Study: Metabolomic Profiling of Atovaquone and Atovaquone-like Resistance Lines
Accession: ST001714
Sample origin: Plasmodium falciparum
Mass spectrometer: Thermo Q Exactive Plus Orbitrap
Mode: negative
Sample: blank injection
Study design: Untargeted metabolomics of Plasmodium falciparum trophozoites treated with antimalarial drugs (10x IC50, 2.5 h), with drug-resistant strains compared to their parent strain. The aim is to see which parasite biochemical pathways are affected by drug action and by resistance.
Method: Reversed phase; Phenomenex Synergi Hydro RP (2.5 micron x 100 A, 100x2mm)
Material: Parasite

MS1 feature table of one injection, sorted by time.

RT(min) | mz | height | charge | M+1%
0.88 | 209.004 | 9.0e4 | - | -
0.88 | 633.036 | 8.4e4 | 1 | 21
0.88 | 649.010 | 7.4e4 | 1 | 24
0.88 | 333.055 | 6.6e4 | - | -
0.88 | 336.971 | 6.3e4 | - | -
0.89 | 238.994 | 3.6e5 | 1 | 8
0.89 | 127.001 | 3.2e5 | - | -
0.89 | 251.051 | 1.0e5 | 1 | 14
0.89 | 418.974 | 5.9e4 | - | -
0.90 | 173.104 | 8.7e4 | - | -
0.90 | 373.011 | 6.3e4 | - | -
0.91 | 260.976 | 7.5e4 | - | -
0.91 | 185.043 | 6.1e4 | - | -
0.91 | 141.034 | 5.8e4 | - | -
0.92 | 141.000 | 6.9e4 | - | -
0.99 | 303.077 | 1.8e5 | 1 | 14
0.99 | 385.081 | 1.1e5 | 1 | 12
0.99 | 276.162 | 8.5e4 | 1 | 13
1.01 | 96.970 | 4.2e5 | - | -
1.01 | 202.987 | 1.2e5 | - | -
1.03 | 374.992 | 7.0e4 | - | -
1.07 | 236.971 | 9.4e4 | 1 | 6
1.07 | 310.187 | 7.8e4 | 1 | 15
1.08 | 234.976 | 2.4e5 | - | -
1.08 | 300.158 | 7.8e4 | - | -
1.08 | 240.970 | 7.8e4 | - | -
1.10 | 191.073 | 6.6e4 | - | -
1.11 | 160.935 | 7.6e4 | - | -
1.11 | 159.939 | 6.2e4 | - | -
1.13 | 368.229 | 1.8e5 | 1 | 16
1.14 | 263.994 | 2.6e5 | - | -
1.14 | 203.973 | 7.9e4 | - | -
1.19 | 174.947 | 6.0e4 | - | -
1.20 | 156.028 | 6.3e4 | - | -
1.21 | 329.971 | 8.0e4 | - | -
1.22 | 280.108 | 7.1e4 | - | -
1.23 | 88.048 | 2.7e5 | - | -
1.23 | 181.027 | 1.6e5 | - | -
1.23 | 345.078 | 1.4e5 | - | -
1.23 | 181.044 | 1.0e5 | - | -
1.24 | 286.114 | 4.1e5 | 1 | 8
1.24 | 256.104 | 3.6e5 | 1 | 11
1.24 | 218.052 | 2.1e5 | - | -
1.24 | 181.140 | 1.1e5 | - | -
1.24 | 101.024 | 1.0e5 | - | -
1.24 | 244.067 | 9.1e4 | - | -
1.24 | 521.140 | 8.4e4 | - | -
1.24 | 269.088 | 7.7e4 | - | -
1.24 | 172.958 | 6.3e4 | - | -
1.25 | 181.120 | 1.9e5 | - | -
1.25 | 89.023 | 1.4e5 | - | -
1.25 | 341.182 | 1.4e5 | - | -
1.25 | 401.130 | 9.6e4 | - | -
1.25 | 181.035 | 7.7e4 | - | -
1.26 | 370.140 | 3.3e5 | - | -
1.26 | 620.123 | 1.9e5 | - | -
1.26 | 383.157 | 7.7e4 | - | -
1.26 | 301.005 | 7.1e4 | - | -
1.26 | 323.171 | 6.4e4 | - | -
1.27 | 207.068 | 3.1e5 | - | -
1.27 | 389.147 | 2.0e5 | 1 | 20
1.27 | 360.151 | 2.0e5 | - | -
1.27 | 419.170 | 1.8e5 | - | -
1.27 | 270.119 | 1.7e5 | - | -
1.27 | 300.130 | 1.6e5 | - | -
1.27 | 89.024 | 1.4e5 | - | -
1.27 | 445.154 | 1.3e5 | - | -
1.27 | 114.934 | 1.3e5 | - | -
1.27 | 280.052 | 1.2e5 | - | -
1.27 | 178.072 | 1.1e5 | - | -
1.27 | 414.067 | 9.8e4 | - | -
1.27 | 319.016 | 7.2e4 | - | -
1.28 | 237.091 | 1.3e5 | - | -
1.28 | 405.107 | 1.1e5 | - | -
1.28 | 264.078 | 9.0e4 | - | -
1.28 | 273.083 | 8.9e4 | - | -
1.28 | 303.108 | 8.1e4 | - | -
1.28 | 220.049 | 7.9e4 | - | -
1.28 | 181.337 | 7.5e4 | - | -
1.28 | 255.072 | 6.9e4 | - | -
1.28 | 275.054 | 6.2e4 | - | -
1.28 | 388.151 | 6.0e4 | - | -
1.28 | 85.029 | 6.0e4 | - | -
1.29 | 181.420 | 1.8e5 | - | -
1.29 | 119.035 | 1.0e5 | - | -
1.29 | 428.062 | 8.6e4 | - | -
1.29 | 312.166 | 7.5e4 | - | -
1.29 | 461.025 | 6.2e4 | - | -
1.30 | 424.176 | 9.6e4 | - | -
1.30 | 286.122 | 8.9e4 | - | -
1.30 | 387.109 | 8.5e4 | - | -
1.30 | 297.119 | 7.4e4 | - | -
1.30 | 461.127 | 6.4e4 | - | -
1.31 | 181.029 | 3.7e5 | - | -
1.31 | 180.725 | 3.5e5 | - | -
1.31 | 181.122 | 3.1e5 | - | -
1.31 | 181.022 | 2.9e5 | - | -
1.31 | 89.023 | 1.9e5 | - | -
1.31 | 181.043 | 1.6e5 | - | -
1.31 | 181.418 | 1.4e5 | - | -
1.31 | 89.024 | 1.2e5 | - | -
1.31 | 241.131 | 8.4e4 | - | -
1.31 | 180.842 | 8.1e4 | - | -
1.31 | 206.072 | 8.1e4 | - | -
1.31 | 270.127 | 7.6e4 | - | -
1.31 | 211.082 | 6.6e4 | - | -
1.31 | 180.807 | 6.6e4 | - | -
1.31 | 223.028 | 6.0e4 | - | -
1.32 | 181.093 | 3.3e5 | - | -
1.32 | 101.024 | 1.4e5 | - | -
1.32 | 181.300 | 1.0e5 | - | -
1.32 | 179.057 | 9.0e4 | - | -
1.32 | 113.024 | 7.8e4 | - | -
1.33 | 181.040 | 3.4e5 | - | -
1.33 | 181.101 | 2.2e5 | - | -
1.33 | 181.106 | 1.5e5 | - | -
1.33 | 407.115 | 1.1e5 | - | -
1.34 | 399.082 | 3.8e5 | - | -
1.34 | 181.116 | 3.1e5 | - | -
1.34 | 96.970 | 3.1e5 | - | -
1.34 | 295.064 | 8.7e4 | - | -
1.34 | 245.042 | 6.3e4 | - | -
1.35 | 228.080 | 1.8e5 | - | -
1.35 | 134.047 | 9.8e4 | - | -
1.35 | 181.301 | 9.0e4 | - | -
1.35 | 621.126 | 7.2e4 | - | -
1.35 | 258.091 | 7.2e4 | - | -
1.35 | 283.103 | 6.5e4 | - | -
1.36 | 96.969 | 1.9e5 | - | -
1.36 | 165.077 | 1.6e5 | - | -
1.36 | 361.052 | 9.6e4 | - | -
1.37 | 159.103 | 2.0e5 | - | -
1.37 | 198.932 | 1.3e5 | - | -
1.37 | 421.064 | 1.2e5 | - | -
1.37 | 295.012 | 1.2e5 | - | -
1.37 | 297.012 | 1.0e5 | - | -
1.37 | 272.107 | 6.7e4 | - | -
1.37 | 180.843 | 6.2e4 | - | -
1.38 | 294.004 | 3.2e5 | - | -
1.38 | 405.099 | 2.3e5 | - | -
1.38 | 280.108 | 1.8e5 | - | -
1.38 | 103.040 | 1.4e5 | - | -
1.38 | 373.152 | 1.3e5 | 1 | 14
1.38 | 266.981 | 8.6e4 | - | -
1.38 | 190.077 | 7.4e4 | - | -
1.38 | 89.023 | 7.1e4 | - | -
1.38 | 309.080 | 6.6e4 | - | -
1.39 | 400.085 | 7.2e4 | - | -
1.41 | 191.073 | 3.2e5 | - | -
1.42 | 329.971 | 6.1e4 | - | -
1.43 | 315.130 | 6.6e4 | - | -
1.45 | 255.108 | 2.5e5 | - | -
1.46 | 165.077 | 2.6e5 | - | -
1.50 | 247.999 | 1.4e5 | 1 | 8
1.50 | 223.118 | 1.3e5 | 1 | 9
1.51 | 171.043 | 1.7e5 | - | -
1.51 | 135.066 | 1.1e5 | - | -
1.52 | 189.057 | 6.9e4 | - | -
1.52 | 277.001 | 6.2e4 | - | -
1.52 | 352.046 | 5.9e4 | - | -
1.53 | 251.113 | 2.2e5 | 1 | 10
1.53 | 275.994 | 1.5e5 | 1 | 6
1.53 | 267.108 | 7.7e4 | - | -
1.54 | 261.038 | 1.6e5 | 1 | 7
1.54 | 305.085 | 9.2e4 | - | -
1.54 | 327.130 | 8.4e4 | 1 | 16
1.54 | 380.041 | 6.0e4 | - | -
1.54 | 253.093 | 5.8e4 | - | -
1.56 | 161.046 | 8.6e4 | - | -
1.60 | 193.072 | 6.4e4 | - | -
1.62 | 221.067 | 9.8e4 | 1 | 8
1.63 | 146.046 | 1.4e5 | - | -
1.71 | 190.108 | 6.2e4 | - | -
1.74 | 263.054 | 7.6e4 | - | -
1.75 | 211.082 | 3.2e5 | 1 | 8
1.75 | 201.053 | 2.2e5 | 1 | 8
1.75 | 278.009 | 2.1e5 | 1 | 7
1.75 | 307.101 | 5.9e4 | - | -
1.76 | 191.073 | 1.2e5 | 1 | 8
1.76 | 253.129 | 8.9e4 | 1 | 13
1.81 | 196.074 | 6.9e4 | - | -
1.86 | 266.161 | 2.0e5 | 1 | 13
1.88 | 177.077 | 1.3e5 | 1 | 8
2.04 | 205.072 | 6.2e4 | - | -
2.11 | 269.124 | 7.8e4 | - | -
2.37 | 181.010 | 1.6e5 | 1 | 6
2.59 | 266.161 | 7.2e4 | - | -
2.64 | 140.995 | 6.1e4 | - | -
2.78 | 100.934 | 9.8e4 | - | -
2.78 | 254.116 | 9.6e4 | - | -
2.85 | 159.939 | 1.1e5 | - | -
2.94 | 201.957 | 8.2e4 | - | -
2.97 | 117.929 | 3.5e5 | 1 | 8
2.97 | 130.944 | 2.2e5 | - | -
2.97 | 114.934 | 1.6e5 | - | -
2.97 | 118.927 | 9.6e4 | - | -
2.97 | 274.918 | 7.1e4 | - | -
2.99 | 214.988 | 4.1e5 | 1 | 6
3.43 | 140.995 | 6.4e4 | - | -
3.44 | 336.119 | 1.7e5 | 1 | 11
